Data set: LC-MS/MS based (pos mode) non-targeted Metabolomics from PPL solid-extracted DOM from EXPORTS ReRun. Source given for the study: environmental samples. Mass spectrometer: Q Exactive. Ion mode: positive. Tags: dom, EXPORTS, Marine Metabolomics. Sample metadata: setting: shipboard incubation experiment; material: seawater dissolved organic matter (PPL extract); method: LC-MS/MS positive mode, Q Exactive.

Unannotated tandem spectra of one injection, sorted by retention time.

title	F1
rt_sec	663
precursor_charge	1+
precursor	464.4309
50.8950 : 2
57.0707 : 10
74.0970 : 100
182.1543 : 4
217.2607 : 17
303.3168 : 4
332.8438 : 2

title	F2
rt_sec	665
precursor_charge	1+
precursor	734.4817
74.0970 : 100
75.1003 : 4
78.9193 : 2
147.1856 : 11
183.1622 : 44
184.1647 : 3
185.1590 : 44
192.7926 : 2
294.2240 : 4
303.3167 : 3
303.3495 : 3
405.2896 : 2

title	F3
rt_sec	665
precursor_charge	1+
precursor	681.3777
57.0705 : 4
74.0970 : 100
96.0786 : 5
132.0552 : 56
134.0521 : 26
142.1585 : 12
143.1626 : 5
147.1864 : 4
183.1618 : 15
185.1593 : 9
205.1442 : 7
207.1395 : 5
217.1716 : 21
217.1983 : 12
241.1210 : 6
243.1175 : 8
303.3161 : 4
352.1826 : 7

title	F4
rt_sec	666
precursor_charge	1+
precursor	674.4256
57.0705 : 6
74.0970 : 100
77.9977 : 4
147.1856 : 13
183.1624 : 79
185.1595 : 18
219.1185 : 20
303.3280 : 5

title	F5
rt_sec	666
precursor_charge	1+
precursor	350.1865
74.0970 : 100
80.9485 : 8
81.9407 : 4
83.0854 : 4
96.0786 : 17
132.0551 : 64
303.3235 : 8

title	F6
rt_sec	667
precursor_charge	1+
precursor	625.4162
66.9411 : 3
74.0970 : 100
104.0380 : 3
147.1855 : 6
164.0562 : 3
183.1620 : 24
185.1595 : 41
189.1438 : 3
218.1289 : 8
218.1554 : 12
303.3265 : 4
306.7215 : 3
324.6866 : 3

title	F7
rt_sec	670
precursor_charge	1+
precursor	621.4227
57.0705 : 1
74.0970 : 100
147.1856 : 9
183.1623 : 51
185.1592 : 12
217.8013 : 4
303.3473 : 1

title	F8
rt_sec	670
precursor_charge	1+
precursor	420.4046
57.0707 : 6
74.0970 : 100
199.8283 : 4
276.1768 : 4
284.1658 : 4
303.3262 : 8
337.2694 : 5

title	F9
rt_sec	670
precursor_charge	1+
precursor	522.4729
57.0706 : 11
71.7967 : 2
74.0970 : 100
78.4789 : 2
89.4910 : 3
217.5604 : 15
217.5865 : 6
303.3168 : 3

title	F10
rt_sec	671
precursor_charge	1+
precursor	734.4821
52.0034 : 3
74.0970 : 100
147.1852 : 10
148.1855 : 3
183.1624 : 46
185.1593 : 45
218.0204 : 19
294.2261 : 4
303.3079 : 3
303.3432 : 4

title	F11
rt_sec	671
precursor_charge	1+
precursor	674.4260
74.0970 : 100
74.9449 : 6
147.1855 : 11
183.1624 : 59
185.1584 : 10
219.0918 : 33
303.3283 : 7
458.6730 : 7

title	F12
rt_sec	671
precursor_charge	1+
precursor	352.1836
74.0970 : 100
80.9483 : 8
96.0788 : 20
132.0552 : 51
134.0520 : 28
217.1804 : 18
217.2070 : 20
303.3379 : 8
343.3049 : 5

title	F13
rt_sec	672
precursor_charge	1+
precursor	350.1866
58.9734 : 4
74.0970 : 100
80.9484 : 5
82.9449 : 5
96.0787 : 14
132.0551 : 70
217.7506 : 7
217.7762 : 23
303.3199 : 5

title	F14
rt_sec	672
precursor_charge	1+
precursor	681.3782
57.0707 : 4
74.0970 : 100
75.1004 : 6
96.0790 : 4
132.0550 : 37
134.0527 : 19
142.1589 : 11
143.1622 : 9
183.1618 : 6
185.1596 : 4
198.1488 : 6
205.1443 : 5
243.1192 : 5
352.1848 : 4
368.7354 : 4
374.7548 : 4

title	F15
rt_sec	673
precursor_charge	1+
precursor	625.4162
69.9155 : 2
74.0970 : 100
147.1854 : 9
183.1625 : 28
185.1594 : 38
223.8942 : 4
313.2778 : 3
513.0167 : 3

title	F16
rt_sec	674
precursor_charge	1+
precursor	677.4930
57.0704 : 4
74.0970 : 100
94.0888 : 2
132.0549 : 11
166.0338 : 2
183.1620 : 3
205.1439 : 2
303.3197 : 3
350.1865 : 3
398.2563 : 2
624.2234 : 2

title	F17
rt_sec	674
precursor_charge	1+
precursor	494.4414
57.0705 : 10
74.0970 : 100
80.9482 : 4
82.9452 : 3
147.0760 : 3
220.2281 : 11
488.6630 : 4

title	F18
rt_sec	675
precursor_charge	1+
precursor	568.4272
51.9368 : 1
57.0705 : 7
74.0970 : 100
90.9287 : 2
105.0014 : 2
132.0550 : 14
183.1625 : 2
217.7668 : 14
303.3162 : 3
374.4371 : 2

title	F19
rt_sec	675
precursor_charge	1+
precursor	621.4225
57.0707 : 2
74.0970 : 100
147.1856 : 10
183.1622 : 50
184.1663 : 1
185.1593 : 13
198.1482 : 2
217.9144 : 6
303.3421 : 2

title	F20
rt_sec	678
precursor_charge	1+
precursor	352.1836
56.0592 : 5
74.0970 : 100
80.9482 : 18
82.9454 : 8
96.0785 : 20
132.0551 : 47
134.0526 : 23
138.0367 : 4
153.0133 : 5
166.8061 : 5
274.7380 : 5
303.3325 : 7

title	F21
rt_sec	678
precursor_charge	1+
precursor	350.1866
50.0780 : 5
74.0971 : 100
80.9483 : 21
96.0789 : 21
132.0551 : 74

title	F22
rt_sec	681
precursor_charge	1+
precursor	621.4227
74.0971 : 100
147.1856 : 6
183.1621 : 45
185.1594 : 16
217.8908 : 17
217.9163 : 9
303.3318 : 8
475.7433 : 5

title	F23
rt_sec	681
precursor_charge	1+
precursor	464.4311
57.0705 : 12
74.0971 : 100
99.0090 : 4
182.1540 : 27
200.1645 : 12
303.3235 : 8
304.8113 : 5

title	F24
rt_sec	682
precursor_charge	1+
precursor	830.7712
66.0655 : 2
67.0049 : 2
67.0766 : 2
73.8955 : 2
74.0970 : 16
81.0705 : 4
86.0375 : 3
111.9461 : 2
182.1538 : 48
214.1801 : 100
218.1230 : 15
235.7955 : 2
406.3217 : 2
426.3764 : 3
444.3810 : 4
446.3999 : 3

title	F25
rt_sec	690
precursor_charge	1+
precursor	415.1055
73.0474 : 11
74.0968 : 6
80.9486 : 31
90.9768 : 6
91.0578 : 18
149.0747 : 5
303.3158 : 7
344.9766 : 19
357.1477 : 100
397.3777 : 6
407.0993 : 4

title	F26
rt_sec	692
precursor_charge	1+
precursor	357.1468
73.0475 : 10
75.0440 : 2
88.9713 : 1
91.0579 : 15
93.0542 : 5
94.0415 : 2
114.0726 : 2
285.0092 : 2
286.0109 : 2
287.0074 : 12
303.3150 : 3
303.3485 : 3
357.1469 : 100

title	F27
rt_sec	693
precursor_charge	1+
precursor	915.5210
139.8174 : 4
303.3263 : 8
470.3606 : 11
472.3733 : 13
751.4851 : 5
751.6322 : 100
753.6436 : 13

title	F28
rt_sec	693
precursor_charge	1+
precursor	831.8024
74.0968 : 6
196.1697 : 100
213.1959 : 42
235.0390 : 3
303.3318 : 6
460.4153 : 8
477.4396 : 10
599.2349 : 3

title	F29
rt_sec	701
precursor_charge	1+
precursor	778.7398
56.0499 : 3
69.0705 : 2
74.0972 : 12
80.9483 : 2
109.1011 : 4
132.8498 : 2
154.1227 : 42
186.1488 : 100
191.7755 : 2
199.2497 : 2
210.2217 : 2
333.1153 : 2
535.5676 : 3
567.6130 : 2

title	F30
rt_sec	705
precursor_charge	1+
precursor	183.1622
56.9428 : 5
57.0705 : 9
72.9376 : 8
74.0970 : 100
90.9477 : 3
97.9687 : 5
113.9640 : 37
118.9668 : 4
131.9747 : 19
141.9586 : 6
144.8820 : 3
154.9904 : 3
159.9688 : 11

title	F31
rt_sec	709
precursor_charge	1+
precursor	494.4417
57.0705 : 6
74.0971 : 100
113.0488 : 5
162.0360 : 5
265.1541 : 6
303.3433 : 8
358.1486 : 15
382.2959 : 5
426.1809 : 5

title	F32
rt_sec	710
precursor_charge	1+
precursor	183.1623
56.9429 : 8
57.0707 : 10
72.9379 : 18
74.0971 : 100
90.9482 : 8
97.9694 : 5
105.1120 : 3
113.9641 : 56
118.9673 : 5
131.9744 : 27
141.9586 : 7
154.9902 : 5
159.9689 : 12
174.8414 : 4

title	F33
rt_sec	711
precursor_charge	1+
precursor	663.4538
55.0283 : 4
57.0706 : 26
74.0968 : 5
129.9876 : 4
309.0679 : 2
327.0783 : 33
383.1410 : 43
439.2032 : 56
495.2661 : 100
551.3275 : 36
607.3908 : 9
663.4504 : 4

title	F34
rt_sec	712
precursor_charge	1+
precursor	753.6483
75.9270 : 3
218.1270 : 26
303.3446 : 4
472.3757 : 27
753.6497 : 100

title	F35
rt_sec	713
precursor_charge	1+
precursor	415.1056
56.0344 : 4
80.9482 : 24
82.9453 : 7
89.9253 : 4
219.0800 : 17
270.1925 : 4
357.1469 : 100
398.1712 : 4

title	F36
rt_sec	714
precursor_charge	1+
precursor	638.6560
57.0705 : 7
74.0972 : 43
137.9147 : 4
218.2453 : 29
281.2950 : 27
282.2789 : 100
299.3064 : 23
303.3213 : 7
309.3280 : 30
310.3103 : 91
327.3363 : 21
464.7662 : 4
515.4430 : 5
540.8075 : 5
565.5669 : 11

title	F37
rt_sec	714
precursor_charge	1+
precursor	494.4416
72.0525 : 6
74.0971 : 100
221.9240 : 7
253.8526 : 7
303.3322 : 17
358.1510 : 27
424.3626 : 8

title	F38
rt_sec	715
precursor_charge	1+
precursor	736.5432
57.0705 : 14
74.0970 : 100
220.0073 : 2
220.0291 : 1
327.0770 : 2
357.1479 : 1
383.1414 : 3
439.2024 : 7
495.2680 : 11
551.3284 : 5
607.3877 : 4
663.4439 : 1

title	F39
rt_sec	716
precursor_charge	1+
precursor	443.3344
74.0970 : 9
80.9486 : 8
167.9322 : 5
247.1984 : 5
303.3209 : 7
385.1795 : 13
443.3350 : 100

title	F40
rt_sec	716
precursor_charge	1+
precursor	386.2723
57.0705 : 23
74.0971 : 100
132.1206 : 5
217.8953 : 37
303.3291 : 9
382.9569 : 4

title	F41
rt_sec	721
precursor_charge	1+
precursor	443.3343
63.8894 : 4
74.0969 : 11
80.9483 : 9
91.9858 : 4
218.0562 : 28
303.3387 : 6
385.1786 : 9
443.3349 : 100

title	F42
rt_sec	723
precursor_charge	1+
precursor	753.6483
73.8968 : 4
74.0969 : 5
76.0484 : 5
114.0311 : 4
225.7562 : 5
303.3271 : 8
311.8056 : 5
453.1844 : 5
472.3761 : 18
730.2383 : 5
753.6467 : 100

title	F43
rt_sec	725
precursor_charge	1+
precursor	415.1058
80.9485 : 29
82.9454 : 7
90.9771 : 3
139.8156 : 2
177.1238 : 3
220.0144 : 12
303.3284 : 3
309.8287 : 2
357.1476 : 100
357.1849 : 2
398.1693 : 4

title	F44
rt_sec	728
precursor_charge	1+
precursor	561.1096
74.0969 : 12
230.0415 : 4
357.1465 : 100
425.1344 : 9
492.4217 : 4

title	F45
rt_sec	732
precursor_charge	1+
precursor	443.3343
80.9484 : 6
173.8751 : 4
188.1239 : 4
218.0566 : 26
303.3432 : 6
385.1772 : 13
411.7667 : 4
443.3351 : 100

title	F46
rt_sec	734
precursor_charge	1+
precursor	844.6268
74.0971 : 100
97.0438 : 3
216.9698 : 14
216.9967 : 16
303.3329 : 8
553.5369 : 3
626.0729 : 3

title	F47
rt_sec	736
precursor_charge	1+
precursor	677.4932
74.0970 : 100
82.9460 : 5
89.0698 : 6
278.7570 : 6
357.1457 : 15
433.7341 : 8
515.2698 : 7

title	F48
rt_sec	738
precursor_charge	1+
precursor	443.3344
55.0769 : 4
74.0970 : 5
80.9484 : 5
385.1786 : 14
443.3358 : 100

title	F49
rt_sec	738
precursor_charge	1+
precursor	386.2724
57.0706 : 19
74.0971 : 100
218.1002 : 16
218.1262 : 14
303.3409 : 8

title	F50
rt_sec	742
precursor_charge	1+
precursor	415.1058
80.9485 : 23
82.9452 : 5
90.9771 : 3
268.1241 : 2
321.2213 : 2
357.0958 : 4
357.1468 : 100
357.1877 : 2
398.1745 : 6

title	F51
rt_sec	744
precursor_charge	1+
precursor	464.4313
55.0797 : 5
57.0706 : 10
74.0971 : 100
357.1494 : 35

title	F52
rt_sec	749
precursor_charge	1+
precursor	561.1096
283.7397 : 4
357.1471 : 100
398.1728 : 4
425.1321 : 7

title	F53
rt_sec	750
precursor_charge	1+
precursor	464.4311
57.0704 : 8
74.0971 : 100
267.0675 : 5
357.1465 : 36

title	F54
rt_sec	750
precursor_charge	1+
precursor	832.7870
66.0728 : 4
74.0969 : 12
77.0833 : 4
95.0864 : 4
149.1329 : 4
196.1699 : 91
214.1804 : 100
344.6582 : 4
357.1468 : 27
425.1332 : 8
460.4149 : 13
545.0283 : 4

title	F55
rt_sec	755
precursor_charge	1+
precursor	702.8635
77.9948 : 5
89.0599 : 9
90.9772 : 83
100.9904 : 5
129.9874 : 7
158.9639 : 65
179.1584 : 6
226.9517 : 100
362.9287 : 7

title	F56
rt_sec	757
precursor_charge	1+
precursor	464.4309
54.9903 : 5
57.0705 : 11
70.9712 : 5
72.0939 : 5
74.0971 : 100
90.9770 : 7
217.0883 : 52
303.3385 : 11
357.1472 : 36
357.4195 : 6

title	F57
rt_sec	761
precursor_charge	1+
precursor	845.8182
69.0702 : 1
74.0971 : 11
81.0704 : 1
95.0859 : 2
117.1265 : 1
196.1695 : 7
197.1722 : 2
210.1853 : 100
227.2120 : 25
228.1956 : 7
229.1985 : 3
279.2726 : 1
303.3361 : 4
309.8110 : 1
474.4302 : 6
491.4557 : 8

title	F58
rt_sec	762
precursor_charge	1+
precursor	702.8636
80.9480 : 5
90.9772 : 68
129.9865 : 6
158.9642 : 54
226.9274 : 8
226.9515 : 100
362.9252 : 7
371.1619 : 9
477.7777 : 5
543.9085 : 5

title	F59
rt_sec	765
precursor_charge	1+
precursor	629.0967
90.9771 : 13
217.0086 : 14
217.0351 : 23
303.3201 : 9
339.1254 : 4
357.1473 : 100
425.1339 : 8
590.4821 : 5

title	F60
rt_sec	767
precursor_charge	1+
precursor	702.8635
89.0596 : 4
90.9772 : 70
129.9876 : 5
143.0220 : 4
158.9642 : 59
166.1174 : 4
181.1138 : 5
217.8254 : 6
217.8509 : 26
225.9678 : 4
226.9276 : 6
226.9517 : 100
227.9361 : 5
303.3258 : 8
337.1571 : 4
371.1618 : 8
406.7823 : 4
462.4183 : 5
